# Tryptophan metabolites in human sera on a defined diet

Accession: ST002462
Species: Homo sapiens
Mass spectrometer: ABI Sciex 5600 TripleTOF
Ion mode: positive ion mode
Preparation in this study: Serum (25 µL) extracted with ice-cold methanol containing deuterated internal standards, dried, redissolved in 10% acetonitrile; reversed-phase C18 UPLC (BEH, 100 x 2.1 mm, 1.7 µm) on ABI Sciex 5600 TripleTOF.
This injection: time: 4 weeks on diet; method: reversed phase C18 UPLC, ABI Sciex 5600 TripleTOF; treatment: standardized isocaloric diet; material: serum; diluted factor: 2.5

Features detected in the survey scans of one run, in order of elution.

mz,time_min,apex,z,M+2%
341.308,18.86,7.4e1,-,-
267.150,18.86,3.7e1,-,-
436.391,18.90,1.5e2,-,-
339.208,18.90,1.3e2,-,-
264.267,18.90,1.2e2,-,-
445.417,18.90,1.1e2,-,-
423.816,18.90,9.0e1,-,-
443.384,18.90,7.6e1,-,-
387.306,18.90,7.5e1,-,-
491.428,18.90,7.4e1,-,-
241.276,18.90,6.7e1,-,-
395.429,18.90,4.8e1,-,-
371.305,18.94,2.5e2,-,-
319.231,18.94,2.1e2,-,-
410.809,18.94,1.7e2,-,-
404.328,18.94,9.4e1,-,-
357.845,18.94,8.8e1,-,-
447.394,18.94,7.7e1,-,-
405.418,18.94,6.4e1,-,-
51.013,18.94,5.3e1,-,-
88.118,18.94,4.3e1,-,-
277.172,18.94,3.8e1,-,-
399.816,18.98,5.8e2,2,-
404.831,18.98,1.8e2,2,-
419.364,18.98,1.6e2,-,-
350.835,18.98,1.6e2,-,-
437.401,18.98,1.5e2,-,-
425.832,18.98,7.7e1,-,-
401.811,18.98,6.5e1,-,-
351.288,18.98,6.3e1,-,-
313.308,18.98,6.2e1,-,-
257.163,18.98,2.9e1,-,-
412.319,19.01,5.2e2,-,-
478.383,19.01,3.3e2,1,-
409.802,19.01,2.3e2,2,-
391.826,19.01,1.6e2,-,-
256.292,19.01,1.0e2,-,-
391.374,19.01,9.3e1,-,-
426.369,19.01,8.5e1,-,-
386.806,19.01,7.4e1,-,-
188.073,19.01,7.2e1,-,-
273.197,19.01,6.2e1,-,-
167.122,19.01,4.2e1,-,-
179.121,19.01,3.4e1,-,-
164.164,19.05,7.2e1,-,-
221.198,19.09,5.8e2,-,-
431.434,19.09,4.8e2,1,-
296.327,19.09,4.4e2,-,-
406.340,19.09,4.1e2,-,-
368.357,19.09,3.0e2,-,-
351.323,19.09,2.9e2,-,-
299.326,19.09,2.1e2,-,-
297.330,19.09,1.9e2,-,-
95.092,19.09,1.7e2,-,-
403.825,19.09,1.6e2,-,-
214.201,19.09,1.5e2,-,-
107.094,19.09,1.1e2,-,-
224.187,19.09,1.0e2,-,-
223.192,19.09,8.5e1,-,-
135.129,19.09,7.3e1,-,-
81.076,19.09,7.2e1,-,-
207.159,19.09,6.9e1,-,-
149.110,19.09,5.7e1,-,-
161.147,19.09,5.4e1,-,-
218.133,19.09,5.3e1,-,-
151.160,19.09,4.6e1,-,-
198.205,19.13,5.7e2,-,-
175.164,19.13,5.2e2,-,-
124.098,19.13,4.7e2,-,-
350.336,19.13,3.0e2,-,-
393.336,19.13,2.8e2,-,-
467.420,19.13,2.7e2,-,-
163.164,19.13,2.6e2,-,-
362.313,19.13,2.4e2,-,-
351.823,19.13,2.3e2,-,-
398.807,19.13,2.3e2,-,-
165.107,19.13,2.3e2,-,-
424.828,19.13,2.2e2,2,-
321.244,19.13,2.2e2,-,-
424.330,19.13,2.1e2,-,-
173.094,19.13,2.0e2,-,-
181.176,19.13,1.9e2,-,-
239.261,19.13,1.6e2,-,-
121.112,19.13,1.4e2,-,-
149.145,19.13,1.3e2,-,-
390.814,19.13,1.2e2,-,-
380.288,19.13,1.2e2,2,-
123.091,19.13,1.2e2,-,-
212.191,19.13,9.0e1,-,-
170.170,19.13,8.6e1,-,-
81.527,19.13,8.4e1,-,-
144.009,19.13,8.3e1,-,-
97.110,19.13,7.7e1,-,-
97.073,19.13,7.6e1,-,-
144.116,19.13,7.5e1,-,-
253.206,19.13,7.4e1,-,-
111.090,19.13,6.5e1,-,-
93.077,19.13,6.0e1,-,-
379.288,19.17,2.0e2,-,-
316.254,19.17,4.9e1,-,-
135.092,19.17,4.4e1,-,-
251.154,19.17,4.3e1,-,-
445.372,19.21,1.8e2,-,-
377.785,19.21,1.0e2,-,-
126.972,19.24,1.2e2,-,-
220.135,19.28,1.1e2,-,-
236.194,19.28,8.3e1,-,-
105.963,19.32,3.1e1,-,-
217.128,19.36,5.9e2,-,-
335.166,19.36,5.4e2,1,-
104.017,19.36,5.0e2,1,-
130.019,19.36,3.3e2,-,-
130.061,19.36,1.9e2,-,-
109.073,19.36,1.9e2,-,-
132.015,19.36,1.9e2,-,-
102.099,19.36,1.9e2,-,-
133.941,19.36,1.8e2,-,-
313.176,19.36,1.6e2,-,-
97.962,19.36,1.5e2,-,-
268.131,19.36,1.5e2,-,-
90.514,19.36,1.5e2,-,-
163.092,19.36,1.2e2,-,-
143.120,19.36,1.1e2,-,-
108.970,19.36,9.7e1,-,-
88.020,19.40,3.3e1,-,-
62.986,19.40,2.4e1,-,-
383.335,19.44,9.6e1,-,-
154.979,19.44,7.3e1,-,-
199.115,19.44,6.1e1,-,-
95.960,19.44,5.2e1,-,-
157.098,19.44,5.1e1,-,-
143.052,19.44,3.7e1,-,-
88.989,19.44,3.5e1,-,-
106.013,19.47,2.7e1,-,-
98.068,19.51,2.5e1,-,-
145.048,19.55,8.8e1,-,-
138.979,19.55,6.8e1,-,-
101.950,19.55,5.6e1,-,-
140.973,19.55,4.4e1,-,-
188.075,19.55,3.5e1,-,-
91.020,19.55,2.5e1,-,-
123.975,19.55,2.5e1,-,-
111.020,19.55,1.9e1,-,-
126.971,19.59,4.9e2,-,-
110.070,19.59,1.2e2,-,-
111.053,19.59,8.8e1,-,-
123.066,19.59,6.2e1,-,-
112.086,19.67,1.9e1,-,-
133.040,19.70,2.4e1,-,-
77.043,19.70,1.6e1,-,-
116.986,19.74,2.1e2,-,-
173.095,19.74,2.1e2,-,-
195.143,19.74,1.3e2,-,-
180.008,19.74,1.3e2,-,-
234.009,19.74,1.2e2,-,-
153.142,19.74,1.2e2,-,-
155.016,19.74,1.1e2,-,-
132.971,19.74,1.0e2,-,-
218.890,19.74,9.1e1,-,-
221.177,19.74,7.7e1,-,-
235.193,19.90,3.0e2,-,-
147.037,19.90,2.9e2,-,-
100.940,19.90,2.3e2,-,-
115.949,19.90,2.3e2,-,-
141.082,19.90,2.3e2,-,-
341.129,19.90,1.8e2,-,-
95.960,19.90,1.2e2,-,-
